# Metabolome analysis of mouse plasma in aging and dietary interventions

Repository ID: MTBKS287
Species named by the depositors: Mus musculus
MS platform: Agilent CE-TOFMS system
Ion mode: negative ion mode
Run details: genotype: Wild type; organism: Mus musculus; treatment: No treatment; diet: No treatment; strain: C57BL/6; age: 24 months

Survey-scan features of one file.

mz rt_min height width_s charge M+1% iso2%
119.504 9.26 2.0e4 9 - - -
59.979 9.28 1.4e4 11 - - -
119.314 9.30 3.3e4 13 - - -
119.269 9.35 4.1e4 31 - - -
59.519 9.35 2.1e4 6 - - -
119.440 9.36 2.7e4 63 - - -
59.429 9.39 3.2e4 10 - - -
59.983 9.39 1.4e4 16 - - -
59.456 9.40 2.7e4 7 - - -
59.568 9.50 1.8e4 5 - - -
119.301 9.52 3.4e4 23 - - -
119.326 9.52 3.1e4 23 - - -
59.716 9.52 1.3e4 5 - - -
59.293 9.57 5.3e4 10 - - -
119.479 9.58 2.1e4 14 - - -
59.979 9.62 1.2e4 7 - - -
119.326 9.63 3.2e4 14 - - -
59.541 9.65 2.1e4 7 - - -
59.397 9.66 3.3e4 4 - - -
59.370 9.68 3.7e4 11 - - -
119.302 9.68 3.3e4 14 - - -
119.237 9.69 4.6e4 31 1 14 -
59.983 9.74 1.3e4 9 - - -
119.504 9.80 2.0e4 4 - - -
119.479 9.82 2.1e4 11 - - -
119.313 9.84 3.3e4 4 - - -
59.979 9.89 1.3e4 7 - - -
119.237 9.97 4.6e4 11 - - -
119.517 9.97 1.9e4 6 - - -
59.456 9.98 2.6e4 7 - - -
119.440 9.98 2.3e4 6 - - -
59.428 10.03 2.9e4 5 - - -
59.281 10.04 5.5e4 22 - - -
119.301 10.05 3.3e4 3 - - -
59.541 10.05 2.2e4 5 - - -
59.983 10.05 1.3e4 11 - - -
119.689 10.05 1.3e4 3 - - -
119.326 10.07 3.1e4 3 - - -
173.009 10.12 1.6e4 3 - - -
59.649 10.12 1.5e4 4 - - -
59.393 10.13 3.3e4 13 - - -
59.979 10.18 1.3e4 11 - - -
119.479 10.23 2.0e4 6 - - -
59.429 10.25 3.0e4 9 - - -
209.013 10.26 1.3e5 5 - - -
419.029 10.26 4.5e4 5 1 18 -
119.503 10.29 2.1e4 5 - - -
119.237 10.31 4.5e4 7 - - -
191.020 10.32 1.5e5 3 - - -
119.301 10.36 3.3e4 5 - - -
119.440 10.36 2.4e4 26 - - -
59.608 10.47 1.7e4 7 - - -
59.393 10.49 3.7e4 26 - - -
119.302 10.53 3.4e4 5 - - -
119.327 10.53 3.1e4 5 - - -
59.478 10.57 2.5e4 8 - - -
119.453 10.57 2.3e4 9 - - -
59.456 10.58 2.6e4 10 - - -
59.983 10.61 1.4e4 9 - - -
133.011 10.67 3.9e4 3 1 5 -
59.653 10.68 1.5e4 8 - - -
119.562 10.71 1.7e4 8 - - -
117.018 10.72 2.4e4 3 - - -
119.302 10.73 3.3e4 5 - - -
119.327 10.73 3.1e4 5 - - -
59.308 10.76 4.5e4 11 - - -
59.429 10.78 3.0e4 19 - - -
59.393 10.80 3.3e4 8 - - -
59.456 10.82 2.6e4 15 - - -
59.509 10.82 2.4e4 6 - - -
59.293 10.94 5.4e4 11 - - -
59.429 10.94 3.2e4 17 - - -
59.308 10.95 4.7e4 19 - - -
119.302 10.96 3.3e4 7 - - -
119.327 10.96 3.1e4 7 - - -
119.441 10.96 2.6e4 37 - - -
59.541 11.01 2.1e4 7 - - -
59.983 11.02 1.4e4 19 - - -
59.281 11.06 5.3e4 19 - - -
59.393 11.06 3.2e4 15 - - -
119.530 11.15 1.9e4 9 - - -
119.314 11.16 3.3e4 14 - - -
59.979 11.19 1.3e4 5 - - -
59.456 11.25 2.8e4 16 - - -
59.690 11.27 1.4e4 5 - - -
59.456 11.36 2.6e4 5 - - -
59.983 11.36 1.3e4 9 - - -
59.281 11.41 5.4e4 32 - - -
59.366 11.42 3.7e4 5 - - -
156.990 11.43 1.3e4 4 - - -
96.970 11.44 1.2e5 7 - - -
194.947 11.44 5.5e4 5 - - -
292.920 11.44 3.5e4 5 - - -
78.959 11.44 1.5e4 7 - - -
119.109 11.49 1.7e5 11 - - -
119.302 11.49 3.3e4 31 - - -
119.327 11.49 3.1e4 35 - - -
119.504 11.51 2.1e4 9 - - -
59.393 11.54 3.3e4 17 - - -
119.479 11.54 2.1e4 14 - - -
